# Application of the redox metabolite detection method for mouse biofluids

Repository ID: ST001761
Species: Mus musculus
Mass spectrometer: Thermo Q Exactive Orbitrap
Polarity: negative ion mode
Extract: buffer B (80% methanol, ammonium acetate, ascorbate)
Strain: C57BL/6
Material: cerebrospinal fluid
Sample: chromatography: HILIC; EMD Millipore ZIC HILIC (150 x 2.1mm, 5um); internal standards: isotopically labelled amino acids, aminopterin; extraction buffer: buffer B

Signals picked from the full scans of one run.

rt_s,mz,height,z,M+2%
148,155.072,2.8e4,-,-
148,100.041,2.8e4,-,-
148,196.062,2.4e4,-,-
148,307.128,2.3e4,-,-
148,140.036,2.3e4,-,-
148,144.976,2.2e4,-,-
148,151.077,2.2e4,-,-
149,180.035,3.7e4,-,-
149,199.008,2.4e4,-,-
149,426.939,2.1e4,-,-
151,282.912,3.0e4,-,-
151,173.083,2.7e4,-,-
151,301.022,2.7e4,-,-
151,312.916,2.5e4,-,-
151,224.057,2.2e4,-,-
152,257.983,8.9e4,-,-
152,236.924,6.5e4,-,-
152,100.986,2.1e5,-,-
152,153.998,1.5e5,-,-
152,171.104,1.2e5,1,-
152,182.047,1.1e5,-,-
152,192.973,7.2e4,-,-
152,234.926,6.0e4,-,-
152,306.987,5.4e4,-,-
152,169.993,4.5e4,-,-
152,334.898,3.9e4,-,-
152,156.944,3.0e4,-,-
152,298.049,2.7e4,-,-
152,159.067,2.4e4,-,-
154,273.063,8.6e4,1,-
154,134.048,5.9e4,-,-
154,93.019,2.6e4,-,-
154,130.999,2.5e4,-,-
154,138.057,2.4e4,-,-
154,331.032,2.3e4,-,-
154,105.056,2.2e4,-,-
155,171.013,1.2e5,-,-
155,212.057,5.6e4,-,-
155,92.026,2.4e4,-,-
157,166.055,2.0e5,-,-
157,80.966,1.2e5,-,-
157,152.984,9.7e4,-,-
157,213.005,7.1e4,-,-
157,327.037,3.8e4,-,-
157,116.036,3.0e4,-,-
157,199.135,2.7e4,-,-
158,131.072,9.9e4,-,-
158,198.956,8.0e4,-,-
158,161.046,7.2e4,-,-
158,136.017,6.3e4,-,-
158,124.041,3.2e4,-,-
158,178.096,2.6e4,-,-
160,139.052,1.0e5,-,-
160,153.031,7.7e4,-,-
160,159.031,5.1e4,-,-
160,165.056,3.0e4,-,-
160,170.083,2.3e4,-,-
160,381.376,2.1e4,-,-
161,149.002,1.5e5,-,-
161,152.984,1.2e5,-,-
161,86.000,5.6e4,-,-
161,199.001,3.8e4,-,-
161,123.021,2.5e4,-,-
161,194.083,2.3e4,-,-
163,129.020,1.9e5,-,-
163,185.083,4.1e4,-,-
163,346.043,3.2e4,-,-
163,72.993,2.5e4,-,-
163,94.978,2.2e4,-,-
163,406.101,2.1e4,-,-
164,242.032,4.5e4,-,-
164,159.067,3.0e4,-,-
164,154.999,2.4e4,-,-
164,206.992,2.1e4,-,-
165,229.036,9.4e4,-,-
166,214.037,1.8e5,-,-
166,226.037,1.0e5,-,-
166,238.037,9.1e4,-,-
166,249.024,6.8e4,-,-
166,306.056,4.7e4,-,-
166,224.021,4.6e4,-,-
166,210.042,3.9e4,-,-
166,297.026,3.5e4,-,-
166,310.043,3.4e4,-,-
167,244.047,7.6e4,-,-
167,345.048,3.4e4,-,-
167,170.047,7.1e4,-,-
167,247.047,4.8e4,-,-
167,173.046,3.1e4,-,-
167,194.941,2.4e4,-,-
167,141.056,2.2e4,-,-
169,243.052,6.7e4,-,-
169,236.097,2.4e4,-,-
170,95.981,1.6e5,-,-
170,138.021,1.5e5,-,-
170,105.020,1.1e5,-,-
170,323.063,4.9e4,-,-
170,332.064,3.6e4,-,-
170,188.987,3.4e4,-,-
172,115.041,1.8e5,-,-
172,117.020,1.5e5,-,-
172,133.015,2.8e4,-,-
172,125.061,2.4e4,-,-
173,100.986,2.1e5,-,-
173,175.026,1.8e5,-,-
173,326.190,1.1e5,-,-
173,155.109,6.0e4,-,-
173,330.048,4.7e4,-,-
173,204.052,3.4e4,-,-
173,226.073,2.9e4,-,-
173,168.976,2.7e4,-,-
173,242.068,2.6e4,-,-
173,191.108,2.6e4,-,-
175,129.020,2.3e5,-,-
175,157.004,1.8e5,-,-
175,157.001,7.4e4,-,-
175,200.021,5.5e4,-,-
175,157.030,5.5e4,-,-
175,169.063,5.0e4,-,-
175,292.040,2.4e4,-,-
176,233.031,1.4e5,-,-
176,93.019,3.2e4,-,-
176,231.015,2.5e4,-,-
176,302.053,2.4e4,-,-
176,113.000,2.2e4,-,-
176,232.047,2.2e4,-,-
176,113.036,2.2e4,-,-
178,87.046,1.5e5,-,-
178,186.042,1.2e5,-,-
178,257.068,8.2e4,-,-
178,98.997,5.5e4,-,-
178,96.009,5.1e4,-,-
178,185.046,4.5e4,-,-
178,211.026,3.9e4,-,-
178,125.900,3.3e4,-,-
178,255.052,2.7e4,-,-
178,201.114,2.4e4,-,-
178,198.042,2.3e4,-,-
178,221.156,2.2e4,-,-
178,125.098,2.1e4,-,-
179,114.020,1.7e5,-,-
179,128.036,1.6e5,-,-
179,172.026,1.5e5,-,-
179,190.037,1.2e5,-,-
179,291.037,1.0e5,-,-
179,144.031,8.5e4,-,-
179,141.020,5.7e4,-,-
179,272.042,5.5e4,-,-
179,213.041,4.6e4,-,-
179,149.995,4.0e4,-,-
179,232.926,4.0e4,-,-
179,460.332,3.8e4,-,-
179,116.036,3.1e4,-,-
179,199.001,2.6e4,-,-
179,181.015,2.5e4,-,-
179,285.026,2.5e4,-,-
179,199.134,2.5e4,-,-
179,249.171,2.2e4,-,-
181,386.074,5.4e4,-,-
181,293.053,1.5e5,1,-
181,303.037,1.0e5,1,-
181,142.051,7.6e4,-,-
181,169.088,5.2e4,-,-
181,262.058,4.9e4,-,-
181,125.025,4.4e4,-,-
181,196.013,3.5e4,-,-
181,277.058,3.0e4,-,-
181,112.041,2.4e4,-,-
181,443.096,2.1e4,-,-
182,132.868,7.2e4,-,-
182,223.799,6.0e4,-,-
182,187.099,3.4e4,-,-
182,161.047,2.8e4,-,-
182,178.096,2.6e4,-,-
184,157.023,1.5e5,-,-
184,143.072,8.3e4,-,-
184,133.066,3.8e4,-,-
184,283.257,2.7e4,-,-
184,300.037,2.2e4,-,-
185,165.021,2.2e5,-,-
185,123.902,1.9e5,-,-
185,155.047,1.5e5,-,-
185,116.935,1.3e5,-,-
185,185.113,1.2e5,-,-
185,143.035,7.4e4,-,-
185,130.999,6.3e4,-,-
185,107.935,5.8e4,-,-
185,194.869,5.4e4,-,-
185,135.046,4.6e4,-,-
185,93.019,3.2e4,-,-
185,137.905,3.1e4,-,-
185,311.297,3.0e4,-,-
185,205.833,2.9e4,-,-
185,173.083,2.7e4,-,-
185,216.831,2.7e4,-,-
185,165.998,2.6e4,-,-
185,146.927,2.2e4,-,-
187,105.936,1.3e5,-,-
187,241.084,6.2e4,-,-
187,196.868,5.5e4,-,-
